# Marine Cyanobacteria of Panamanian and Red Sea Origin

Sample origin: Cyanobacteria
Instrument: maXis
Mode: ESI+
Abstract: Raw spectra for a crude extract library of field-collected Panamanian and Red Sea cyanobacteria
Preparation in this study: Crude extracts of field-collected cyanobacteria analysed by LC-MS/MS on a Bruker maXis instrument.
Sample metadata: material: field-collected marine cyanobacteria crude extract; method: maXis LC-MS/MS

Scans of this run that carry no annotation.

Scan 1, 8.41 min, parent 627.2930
strong (>30%): 627.2851 548.3623 547.3582 315.1594
medium (5-30%): 625.3975 549.3724 333.1737 159.1170 125.0933 105.0681

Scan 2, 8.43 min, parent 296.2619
strong (>30%): 296.2581 142.0866
medium (5-30%): 281.2498 223.1720
weak (<5%): 268.2664 197.1837 191.1069 147.0257 121.0991 109.1031

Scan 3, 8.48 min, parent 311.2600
strong (>30%): 309.2490 308.7481 271.1986 164.1102 131.0000
medium (5-30%): 195.1409 173.1260 125.0577 112.9905 93.0717

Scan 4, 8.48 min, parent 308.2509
strong (>30%): 290.2764 289.2115 191.1300 182.1245 173.1163 167.0198 158.0376 149.0178 145.1099 131.0014

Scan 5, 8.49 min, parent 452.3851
strong (>30%): 308.7454 308.2459
medium (5-30%): 452.3825 327.2191 309.2495 191.1322 182.1261 174.1207 173.1189 163.1054

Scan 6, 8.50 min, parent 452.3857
strong (>30%): 308.7474 308.2469 173.1192
medium (5-30%): 345.2313 327.2191 309.2469 210.1360 191.1266 182.1246 164.1129

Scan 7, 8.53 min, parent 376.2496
strong (>30%): 376.2469
medium (5-30%): 374.3633 374.2509 264.1145 254.1809 235.1541 136.1157 135.0837 133.0481 119.0873

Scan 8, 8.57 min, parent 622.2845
strong (>30%): 622.2769
medium (5-30%): 503.2376 327.2212 290.0960 246.0726 230.0768 217.0730 187.0618
weak (<5%): 334.1284 275.1188

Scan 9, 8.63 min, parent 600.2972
strong (>30%): 311.2562
medium (5-30%): 312.2583 308.7495 308.2472
weak (<5%): 309.2511

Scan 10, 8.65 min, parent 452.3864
strong (>30%): 308.7486 308.2475
medium (5-30%): 345.2300 327.2192 309.2512 210.1385 191.1286 182.1236 173.1191 164.1143

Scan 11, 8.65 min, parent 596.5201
strong (>30%): 311.2563 308.2476
medium (5-30%): 452.8817 452.3802 312.2596 308.7496
weak (<5%): 453.3831 309.2505

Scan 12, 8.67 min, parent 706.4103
strong (>30%): 706.4010 704.3893 396.1903
medium (5-30%): 703.3945 421.1570 413.2669 399.1977 398.1927 397.1947 322.1543
